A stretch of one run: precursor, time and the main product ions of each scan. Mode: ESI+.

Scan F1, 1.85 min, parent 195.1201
BEGIN PEAKS
176.9881; 257
174.9938; 236
156.9739; 999
148.9777; 236
146.9753; 283
144.1082; 297
138.9675; 493
136.9846; 270
134.9469; 169
128.9997; 263
128.9725; 310
120.9660; 297
116.9406; 236
100.9638; 230
END PEAKS

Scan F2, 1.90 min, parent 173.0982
BEGIN PEAKS
166.9759; 215
166.0666; 353
156.9932; 646
156.9741; 842
147.9542; 59
138.9631; 999
134.9551; 441
133.9913; 411
120.9325; 392
117.9393; 441
116.9858; 284
116.9427; 401
88.9949; 196
END PEAKS

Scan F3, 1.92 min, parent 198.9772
BEGIN PEAKS
195.0162; 136
193.0034; 132
182.0417; 119
177.0262; 142
174.9884; 360
173.9480; 126
171.0306; 126
166.9681; 122
165.9871; 109
164.9884; 116
158.9832; 165
156.9785; 390
153.9825; 86
151.9025; 122
140.9737; 149
139.9664; 136
138.9640; 999
137.9812; 112
120.9631; 132
117.9695; 136
116.9406; 142
105.9581; 162
105.0789; 142
101.0818; 112
97.9761; 60
END PEAKS

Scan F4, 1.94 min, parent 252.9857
BEGIN PEAKS
250.8912; 246
235.9807; 352
234.9723; 622
222.8960; 221
218.9553; 262
217.9638; 360
216.9531; 229
200.9282; 287
199.9870; 385
199.9532; 303
199.9335; 180
198.9470; 999
194.9273; 483
191.2129; 57
184.9943; 385
183.9265; 197
174.8681; 106
165.9204; 344
154.9944; 295
149.9194; 287
143.0563; 344
132.9633; 172
129.0471; 385
127.9190; 418
122.9811; 557
116.9449; 246
80.9282; 418
65.0822; 319
END PEAKS

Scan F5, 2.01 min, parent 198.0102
BEGIN PEAKS
193.0117; 267
176.9960; 109
174.9904; 208
161.0039; 193
160.8271; 232
158.9821; 188
157.9773; 193
157.0281; 134
156.9803; 213
155.9947; 237
154.9498; 143
140.9766; 198
140.8768; 158
139.9690; 223
138.9647; 999
134.9492; 208
122.9576; 272
120.9621; 158
116.9449; 272
111.9601; 158
107.0034; 228
98.1062; 139
98.0293; 94
END PEAKS

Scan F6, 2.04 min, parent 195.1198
BEGIN PEAKS
176.9589; 577
170.9915; 55
158.9621; 389
156.9782; 999
150.9912; 500
140.9713; 477
138.9598; 411
136.9891; 577
136.9544; 444
134.9538; 411
122.9644; 955
120.9653; 566
101.1358; 389
97.0055; 433
69.1023; 355
END PEAKS

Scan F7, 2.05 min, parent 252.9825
BEGIN PEAKS
252.9836; 401
240.0363; 456
238.0421; 118
236.9685; 197
235.0084; 433
234.9750; 999
224.9989; 157
224.9154; 87
218.9611; 252
216.9600; 889
201.9537; 362
200.9480; 197
199.9432; 456
198.9507; 779
196.9607; 417
183.9319; 291
182.9344; 260
177.9267; 220
167.9289; 87
163.9240; 346
152.9616; 299
140.9288; 260
138.9814; 322
136.9334; 315
119.0986; 370
116.9405; 94
92.9128; 220
74.0406; 283
END PEAKS

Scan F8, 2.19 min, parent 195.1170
BEGIN PEAKS
174.9859; 222
170.9421; 248
158.0048; 118
156.9771; 450
138.9655; 999
137.9812; 287
136.0869; 261
122.9568; 235
121.0047; 229
120.9685; 372
120.9521; 189
116.9448; 248
95.0741; 300
END PEAKS

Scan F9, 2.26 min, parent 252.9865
BEGIN PEAKS
238.2847; 197
236.9691; 408
234.9711; 306
218.9581; 328
217.9667; 999
217.9461; 248
216.9625; 860
208.9434; 357
200.9592; 350
200.9338; 255
199.9419; 299
198.9468; 715
196.9141; 284
194.9300; 306
185.9593; 328
177.9187; 306
169.9286; 211
169.0320; 204
166.9707; 335
158.9480; 365
156.9881; 576
154.0912; 255
153.9850; 197
138.9767; 365
137.0452; 292
134.9353; 335
119.0894; 211
101.9562; 357
END PEAKS

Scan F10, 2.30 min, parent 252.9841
BEGIN PEAKS
238.8842; 368
235.9644; 405
234.9753; 801
216.9583; 490
214.9883; 349
214.9445; 386
200.9677; 537
200.9435; 481
199.9490; 773
198.9478; 999
192.9591; 311
185.9457; 434
183.9334; 415
182.9532; 320
163.9265; 500
162.9494; 386
158.9520; 377
150.9790; 320
149.9194; 415
138.9790; 273
136.0822; 405
125.0937; 509
123.0893; 377
121.9678; 311
121.1098; 283
107.0962; 443
105.0748; 311
74.0971; 283
END PEAKS

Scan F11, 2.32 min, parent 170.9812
BEGIN PEAKS
170.9837; 508
155.8952; 271
152.9690; 356
134.9561; 339
129.9668; 406
118.9335; 356
116.9423; 999
116.0125; 76
115.9761; 245
113.0177; 42
109.9640; 110
89.9608; 330
END PEAKS

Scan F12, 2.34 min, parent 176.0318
BEGIN PEAKS
166.9835; 217
160.1236; 138
158.9833; 235
157.0530; 48
156.9768; 806
155.0018; 193
152.9690; 481
150.9732; 331
142.9968; 217
140.9625; 223
139.9663; 307
138.9637; 999
133.0230; 84
121.9502; 217
120.9629; 385
117.1451; 162
116.9427; 211
107.0818; 229
107.0074; 205
106.9541; 223
END PEAKS

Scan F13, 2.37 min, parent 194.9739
BEGIN PEAKS
175.0444; 516
174.9862; 999
161.9878; 376
157.1153; 322
156.9753; 849
152.9690; 548
148.1576; 236
148.0510; 580
140.9618; 279
138.9602; 537
136.9939; 462
135.0116; 86
133.9751; 376
126.0551; 333
122.9634; 269
115.9761; 516
113.9720; 365
110.0204; 483
109.0745; 387
END PEAKS

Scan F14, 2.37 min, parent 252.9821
BEGIN PEAKS
239.2843; 70
236.9737; 298
235.9706; 205
234.9734; 999
219.0347; 47
218.9552; 181
216.9581; 356
216.9012; 216
208.9433; 158
204.9318; 199
200.9511; 315
199.9525; 321
198.9480; 579
168.9855; 164
167.0658; 53
160.0934; 304
158.9448; 210
156.9909; 146
138.9861; 251
114.9089; 245
97.0033; 187
END PEAKS

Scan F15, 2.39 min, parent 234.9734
BEGIN PEAKS
234.9758; 999
216.9644; 515
214.9649; 536
213.9593; 412
212.9850; 453
201.9367; 330
198.0606; 402
197.1736; 546
196.9497; 402
191.9595; 525
190.1656; 505
183.9291; 371
179.9476; 350
178.9503; 453
175.9568; 422
175.9251; 330
175.1050; 422
174.9470; 422
172.9547; 350
164.9884; 453
154.9487; 340
137.1104; 536
136.9333; 618
135.0948; 340
132.9633; 422
129.0313; 422
128.9386; 546
125.9500; 453
END PEAKS

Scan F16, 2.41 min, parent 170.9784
BEGIN PEAKS
138.9720; 155
136.9450; 466
134.9601; 999
126.9864; 533
124.9935; 533
116.9879; 266
116.9413; 444
106.9747; 400
105.0769; 422
88.9761; 710
END PEAKS

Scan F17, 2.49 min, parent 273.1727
BEGIN PEAKS
270.9471; 330
236.9806; 266
234.9778; 999
225.9104; 387
216.9569; 177
215.9232; 483
212.9560; 322
203.1236; 40
202.9931; 451
200.9648; 330
172.0995; 201
164.9347; 298
160.0530; 443
134.9607; 258
116.0554; 250
98.9676; 242
91.0591; 314
END PEAKS

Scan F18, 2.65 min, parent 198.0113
BEGIN PEAKS
176.9933; 321
174.9838; 257
166.9783; 264
158.9878; 657
157.9729; 357
156.9757; 863
150.9691; 228
140.9727; 428
138.9664; 999
128.8617; 136
122.9612; 185
120.9621; 392
116.9900; 314
116.9426; 314
110.0287; 250
102.9595; 350
96.9464; 257
END PEAKS

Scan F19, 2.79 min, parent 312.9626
BEGIN PEAKS
306.9294; 218
298.1461; 356
296.9531; 425
295.9437; 435
294.9502; 761
294.9445; 791
289.9817; 406
289.9071; 277
279.9488; 415
278.9315; 999
276.9342; 366
273.8940; 455
271.2781; 326
268.0291; 504
261.9377; 455
246.9343; 366
233.9294; 376
219.8927; 257
214.8482; 307
213.9418; 534
196.9751; 386
186.9377; 386
160.1966; 396
151.1624; 386
151.1233; 445
145.1374; 267
123.0937; 307
93.8707; 247
END PEAKS

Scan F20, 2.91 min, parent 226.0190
BEGIN PEAKS
192.9314; 189
184.9838; 421
178.9263; 389
174.9917; 473
169.9597; 494
167.9339; 389
166.9809; 568
156.9860; 463
154.9447; 242
153.0773; 547
148.9776; 326
142.9682; 347
138.9785; 999
138.9508; 410
130.0212; 379
127.9820; 400
125.9433; 389
120.9915; 484
120.9683; 515
118.9864; 400
117.9457; 473
115.9760; 442
114.9665; 967
108.0665; 463
99.9781; 242
98.9696; 400
END PEAKS

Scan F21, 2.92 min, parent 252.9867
BEGIN PEAKS
235.9628; 290
234.9737; 999
216.9624; 354
207.9949; 201
203.9556; 354
200.9704; 346
198.9490; 395
191.9374; 346
184.9834; 258
183.9291; 298
182.9428; 346
156.9956; 185
150.9789; 362
148.9315; 387
129.0810; 201
85.0880; 443
46.9454; 266
END PEAKS

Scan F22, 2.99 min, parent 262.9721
BEGIN PEAKS
252.9857; 294
244.9614; 400
242.9685; 221
238.9057; 547
236.9744; 389
234.9756; 463
232.9926; 315
232.8802; 463
219.1142; 400
217.9578; 431
207.9375; 494
206.9599; 305
204.8890; 273
199.0562; 84
198.9493; 999
196.9611; 273
193.1858; 284
192.9895; 326
182.9478; 473
179.9235; 431
173.9453; 442
151.9588; 305
134.9537; 505
130.0984; 389
END PEAKS

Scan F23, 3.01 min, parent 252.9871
BEGIN PEAKS
236.9752; 452
235.0022; 386
234.9690; 292
230.9584; 424
217.9666; 434
216.9474; 999
213.9243; 424
212.9443; 339
208.9490; 443
208.8109; 368
204.9346; 226
200.9482; 330
199.9474; 471
198.9492; 971
196.9639; 292
194.9216; 302
182.9514; 537
181.0225; 339
175.9831; 424
165.9176; 226
146.9824; 424
140.9287; 396
138.9719; 273
124.0539; 405
121.1102; 434
76.0701; 320
75.1097; 565
48.0483; 443
END PEAKS

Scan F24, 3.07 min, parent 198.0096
BEGIN PEAKS
181.9959; 416
177.9239; 241
176.9949; 516
175.0206; 255
174.9900; 550
158.9785; 543
158.0147; 275
157.9797; 268
156.9768; 999
150.9691; 288
142.9634; 261
140.9709; 322
139.9650; 255
138.9680; 275
136.0589; 309
135.1272; 315
119.9450; 67
119.0572; 228
118.9139; 362
116.9878; 315
116.9448; 194
111.0175; 228
110.0266; 335
107.0056; 241
102.9575; 188
91.0762; 40
45.9430; 60
END PEAKS

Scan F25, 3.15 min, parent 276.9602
BEGIN PEAKS
275.1867; 404
254.9810; 404
250.9982; 308
235.9812; 340
229.9401; 457
224.9152; 489
220.1318; 457
218.9668; 478
217.9842; 425
216.9744; 436
206.9254; 351
206.0502; 351
201.9422; 319
200.0262; 351
199.9530; 999
198.9745; 361
195.9261; 563
194.9251; 340
191.9621; 606
186.9295; 361
180.9742; 319
179.1447; 383
167.9339; 372
162.9543; 266
149.0359; 425
137.1080; 446
134.9537; 319
115.9846; 638
END PEAKS

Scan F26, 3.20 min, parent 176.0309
BEGIN PEAKS
158.9897; 697
157.0753; 67
156.9763; 758
142.9705; 261
140.9594; 168
139.9709; 295
138.9860; 590
138.9653; 999
136.9799; 74
134.9583; 329
134.1041; 94
130.0734; 288
122.9567; 235
116.9943; 215
116.9426; 268
115.1073; 194
112.9394; 309
110.0224; 456
107.9879; 302
97.9719; 315
END PEAKS

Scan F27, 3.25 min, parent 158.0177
BEGIN PEAKS
142.9991; 277
138.9648; 323
134.9583; 438
133.9681; 415
124.9873; 453
119.9799; 230
116.9814; 254
116.9419; 353
115.9789; 676
112.0927; 230
107.0035; 538
106.9726; 615
97.9680; 392
88.9592; 999
END PEAKS

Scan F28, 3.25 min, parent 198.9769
BEGIN PEAKS
176.9932; 142
176.0121; 279
174.9883; 491
162.9671; 235
159.0900; 164
158.9854; 213
157.9747; 229
156.9751; 999
152.9677; 207
150.9642; 186
148.9873; 268
140.9713; 186
139.9621; 218
138.9672; 895
138.8358; 65
135.9593; 218
134.9560; 262
133.0114; 246
123.9586; 191
122.9589; 175
120.9645; 224
118.1187; 76
118.0884; 268
116.9405; 191
108.0665; 164
107.0014; 191
104.9687; 207
98.0056; 262
END PEAKS

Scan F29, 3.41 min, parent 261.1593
BEGIN PEAKS
248.9620; 310
240.9436; 420
237.7901; 230
234.9688; 999
226.9406; 380
218.9815; 280
218.1047; 360
217.9636; 260
216.9644; 819
198.9527; 919
190.9899; 290
188.9542; 380
182.9746; 330
138.9695; 130
138.9343; 300
136.9333; 210
128.0045; 420
126.0550; 330
116.9404; 470
89.9608; 90
45.0421; 170
END PEAKS

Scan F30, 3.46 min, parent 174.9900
BEGIN PEAKS
161.1603; 310
158.9845; 310
157.9762; 448
156.9765; 999
149.9485; 258
148.1260; 344
146.9844; 448
140.9783; 190
139.9615; 379
138.9722; 422
137.0381; 370
133.9941; 155
120.9542; 456
85.9509; 258
END PEAKS

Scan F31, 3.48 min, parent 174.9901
BEGIN PEAKS
164.0691; 376
158.9795; 396
156.9756; 999
145.0774; 376
144.0984; 307
138.9693; 761
137.0847; 139
129.9689; 455
124.9823; 188
122.9589; 406
120.9607; 396
116.9878; 356
END PEAKS

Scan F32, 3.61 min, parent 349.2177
BEGIN PEAKS
349.2193; 999
347.0093; 242
337.0922; 112
332.1149; 209
325.9302; 205
302.9112; 125
299.9358; 195
295.9504; 158
293.3230; 84
290.9313; 288
281.9939; 242
277.9440; 200
271.0779; 144
259.2065; 158
248.8992; 144
247.9580; 144
247.1187; 125
243.9343; 112
240.9466; 265
218.9167; 158
203.1319; 200
192.0972; 205
187.1091; 205
157.9772; 205
145.0606; 172
122.0842; 242
116.0810; 232
95.0585; 205
END PEAKS

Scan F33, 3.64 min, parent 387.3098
BEGIN PEAKS
384.8482; 256
369.4104; 289
341.9002; 305
330.9081; 347
323.8744; 314
319.9282; 322
317.2352; 239
315.1469; 371
300.9225; 305
294.9171; 272
294.0222; 314
287.1716; 339
260.8691; 380
249.9554; 305
249.1285; 322
243.0801; 231
235.9061; 388
235.1547; 405
211.1500; 264
211.0459; 322
205.1515; 999
205.0627; 363
198.0744; 322
196.1462; 339
183.9992; 396
178.1310; 396
147.1248; 239
116.9921; 462
END PEAKS

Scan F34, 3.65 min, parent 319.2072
BEGIN PEAKS
319.2064; 999
299.9393; 322
287.2661; 287
285.0102; 329
276.0954; 280
271.3107; 198
267.1726; 280
263.0469; 260
253.9236; 246
253.0616; 246
252.8970; 192
249.9180; 335
240.9157; 260
234.9197; 329
229.0956; 198
228.0244; 212
227.0815; 233
221.9280; 253
215.1224; 308
205.1537; 329
193.9972; 376
185.1376; 287
178.1390; 404
175.1206; 219
164.9320; 308
157.1003; 280
143.0990; 246
121.0965; 192
END PEAKS

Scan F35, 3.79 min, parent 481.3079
BEGIN PEAKS
481.3086; 999
477.0773; 60
476.2169; 75
473.6575; 64
472.0388; 55
467.1947; 64
466.8162; 66
460.2040; 64
414.3187; 77
412.3722; 44
411.0797; 37
406.4036; 135
387.8687; 84
357.2094; 79
352.9000; 68
336.9387; 68
335.1471; 46
322.0215; 115
321.7072; 75
302.1703; 82
256.1455; 79
253.0204; 84
232.0819; 99
208.0321; 57
202.1459; 53
201.0998; 88
179.1313; 66
167.0991; 84
END PEAKS

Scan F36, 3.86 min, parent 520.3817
BEGIN PEAKS
498.8095; 692
466.4207; 634
437.3014; 711
423.8905; 230
416.8548; 615
407.3030; 500
403.3477; 500
371.9474; 615
349.3157; 615
335.2601; 442
333.8329; 653
328.0394; 999
310.2334; 461
296.8962; 788
288.0189; 711
283.9124; 807
277.2012; 154
269.1087; 211
177.1309; 615
176.9720; 365
168.0912; 941
133.1009; 768
114.0781; 826
95.0158; 615
END PEAKS

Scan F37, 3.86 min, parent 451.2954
BEGIN PEAKS
451.2964; 999
449.2870; 210
449.2544; 235
439.3893; 312
414.9145; 363
396.4259; 286
394.8818; 197
393.2617; 280
389.1909; 146
386.8932; 121
381.0738; 191
380.8609; 146
357.0627; 178
345.1135; 235
317.9056; 223
316.8808; 146
286.9120; 197
276.1549; 146
268.1300; 134
258.1188; 267
250.0876; 210
240.0915; 235
229.0685; 216
205.1466; 267
202.0723; 197
173.8113; 382
157.0703; 197
138.0676; 267
END PEAKS

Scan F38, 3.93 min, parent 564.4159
BEGIN PEAKS
551.2991; 400
524.8721; 616
524.2019; 416
522.7537; 599
507.3097; 616
502.9837; 450
463.8064; 583
442.8089; 466
431.0264; 583
423.2473; 516
418.8567; 633
412.4894; 533
406.7970; 416
406.4759; 633
400.1680; 882
397.9095; 849
397.0840; 999
348.1040; 549
332.9461; 782
303.1746; 533
260.9077; 716
246.0997; 333
226.9676; 682
206.9397; 549
177.1349; 932
135.1109; 666
134.1017; 316
133.0989; 566
END PEAKS

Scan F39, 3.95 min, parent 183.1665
BEGIN PEAKS
180.9635; 298
169.9830; 298
157.0429; 258
156.9767; 298
151.9244; 351
140.9641; 225
138.0419; 238
137.0544; 291
134.9490; 225
133.9934; 271
131.0650; 265
126.9771; 258
124.9823; 298
123.9719; 291
119.0898; 344
118.8922; 212
115.9768; 298
113.9506; 331
107.0941; 318
106.9685; 278
102.9029; 258
101.9862; 225
101.9607; 503
98.9690; 483
97.9666; 999
96.1230; 311
93.0605; 251
88.9611; 271
END PEAKS

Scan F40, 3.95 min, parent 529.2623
BEGIN PEAKS
511.9200; 209
490.8221; 260
486.2466; 203
456.2329; 175
438.8763; 237
430.9313; 209
430.8735; 293
411.3825; 243
394.9293; 186
388.9043; 209
362.8936; 587
359.1910; 237
339.2004; 271
338.1965; 215
322.1693; 361
321.1537; 999
316.1159; 181
305.9814; 198
305.1916; 215
292.1709; 231
278.1664; 209
277.1581; 203
263.1373; 231
250.1537; 265
249.0154; 175
205.1393; 198
139.0869; 198
136.0882; 423
END PEAKS

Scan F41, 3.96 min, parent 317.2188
BEGIN PEAKS
299.2089; 231
298.2078; 389
290.9381; 407
278.9238; 240
267.9117; 351
258.9246; 416
247.1562; 268
242.8784; 416
222.1534; 194
216.1688; 305
213.1214; 490
205.1479; 999
194.9301; 527
178.1324; 370
178.0354; 268
176.9164; 351
173.1323; 426
167.1146; 333
164.9295; 240
163.0458; 314
158.9067; 379
139.1221; 407
136.0867; 240
134.9490; 361
129.1126; 500
116.0553; 361
101.0016; 500
END PEAKS

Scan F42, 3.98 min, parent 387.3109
BEGIN PEAKS
360.8187; 81
349.9447; 108
343.2118; 85
321.2254; 78
313.9502; 88
313.0233; 81
293.1526; 106
282.9071; 92
239.8757; 111
234.1119; 90
230.9492; 97
228.9842; 78
216.8805; 106
207.8029; 78
207.1631; 115
206.1561; 180
205.1496; 999
196.1437; 97
179.1446; 90
178.1369; 551
167.1223; 90
167.0271; 106
160.9330; 92
159.1075; 85
158.9192; 83
149.0359; 83
121.1119; 97
85.8995; 85
END PEAKS

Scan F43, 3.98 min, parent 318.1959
BEGIN PEAKS
318.2002; 135
316.2238; 266
315.6843; 261
296.9065; 141
293.6776; 201
281.9137; 181
274.9357; 186
274.0486; 231
270.0957; 95
259.9409; 201
254.9173; 206
240.7396; 75
228.2258; 256
223.1662; 186
213.9009; 271
207.1259; 125
205.1521; 999
198.9718; 186
189.1786; 156
187.9131; 95
187.0410; 231
179.1499; 176
178.1373; 226
175.0653; 211
172.0523; 216
160.1008; 241
146.1077; 151
141.0326; 196
END PEAKS

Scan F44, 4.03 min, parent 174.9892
BEGIN PEAKS
174.9926; 999
165.0164; 217
164.0487; 349
158.9744; 294
158.0597; 333
156.9763; 395
154.9721; 418
148.9654; 232
138.9640; 271
133.0297; 271
130.0756; 294
129.1103; 488
128.9746; 201
128.0135; 240
126.9617; 403
120.9593; 256
120.0910; 318
118.9790; 302
116.9873; 418
116.9436; 395
100.9636; 325
94.9052; 232
88.0734; 108
END PEAKS

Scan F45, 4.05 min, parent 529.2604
BEGIN PEAKS
512.2262; 133
485.2429; 127
466.2195; 116
455.2506; 196
440.2385; 122
436.4194; 136
430.9106; 122
412.2428; 138
411.2210; 249
396.8342; 116
394.4623; 163
366.9546; 138
349.9149; 122
338.1928; 133
322.1617; 421
321.1548; 999
277.1608; 318
263.1469; 213
255.9194; 136
255.0858; 130
243.9809; 130
236.0927; 113
207.1402; 133
175.1891; 113
136.0886; 307
135.0693; 130
130.0733; 122
107.0570; 113
END PEAKS

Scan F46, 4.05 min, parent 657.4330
BEGIN PEAKS
657.4338; 999
655.5235; 98
654.2755; 74
652.8456; 77
610.6318; 95
601.8201; 84
600.8390; 112
577.0930; 77
561.9921; 98
544.8591; 116
523.8282; 112
497.7787; 77
495.9285; 77
478.8571; 151
471.5329; 189
467.9221; 144
460.8959; 126
435.4760; 123
427.3028; 228
420.9368; 133
382.9879; 105
344.0604; 144
321.1464; 112
264.2201; 133
263.9969; 140
241.0826; 91
205.1483; 105
132.9999; 126
END PEAKS

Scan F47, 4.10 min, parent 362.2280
BEGIN PEAKS
362.2231; 595
360.7204; 182
346.9314; 204
342.3899; 187
334.0875; 156
320.3235; 152
318.1576; 174
316.9126; 265
288.9147; 217
264.9291; 152
264.8870; 139
256.9617; 152
231.1216; 161
226.9136; 126
206.1559; 139
204.1573; 165
193.1000; 221
183.1655; 999
164.9371; 204
156.1785; 213
156.1515; 161
142.0983; 178
138.1073; 182
133.0958; 169
102.0767; 187
100.0855; 200
86.0398; 152
66.9940; 143
END PEAKS

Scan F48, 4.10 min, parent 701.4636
BEGIN PEAKS
701.4639; 999
662.9851; 207
657.0685; 226
634.7051; 292
622.2899; 349
612.7486; 245
610.7990; 320
609.8499; 320
602.8019; 189
597.8032; 283
593.1403; 170
584.7064; 339
581.0013; 415
579.1173; 273
560.7801; 189
554.8192; 254
546.7889; 245
532.0054; 302
522.2532; 292
516.3248; 160
515.0999; 226
483.9712; 245
475.1098; 179
469.0077; 311
431.2288; 264
408.9113; 292
355.1095; 386
135.0739; 264
END PEAKS

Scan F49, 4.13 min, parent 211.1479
BEGIN PEAKS
202.1430; 390
194.1044; 999
186.9811; 828
175.9487; 380
171.1163; 304
171.0791; 342
169.0448; 590
167.0528; 409
166.0766; 428
164.9806; 400
164.0972; 495
158.0747; 314
156.9955; 304
153.1067; 342
149.0407; 390
146.1173; 314
140.9711; 333
140.0651; 323
139.0571; 485
134.9521; 761
128.0743; 361
126.9706; 504
125.9812; 400
119.0289; 304
115.0219; 380
105.0808; 400
97.0091; 466
90.0136; 466
END PEAKS

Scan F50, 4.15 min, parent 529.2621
BEGIN PEAKS
501.2672; 84
495.2114; 49
485.2386; 57
484.2351; 240
455.2548; 54
440.2434; 45
439.2043; 69
438.2210; 43
338.1835; 212
323.1626; 46
322.1594; 325
321.1552; 999
292.1718; 86
277.1626; 95
265.1601; 41
263.1434; 61
248.1316; 56
136.0878; 144
END PEAKS

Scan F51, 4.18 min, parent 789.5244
BEGIN PEAKS
789.5281; 999
778.9152; 69
690.8190; 131
674.3032; 92
654.7592; 261
636.7828; 292
606.7718; 338
575.8838; 200
565.8302; 230
552.8143; 230
543.3594; 307
530.8261; 230
518.8381; 207
508.8486; 338
497.1704; 46
478.1909; 307
470.0299; 46
398.8232; 46
388.8336; 261
247.9579; 138
246.8903; 207
221.0926; 315
92.1239; 38
END PEAKS

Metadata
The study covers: Acropora, Porites
Acquired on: maXis
Material: coral or algae tissue disc
Setting: Vostok island
Transect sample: C
Extract: 70% methanol
Method: maXis qTOF positive mode
Dataset: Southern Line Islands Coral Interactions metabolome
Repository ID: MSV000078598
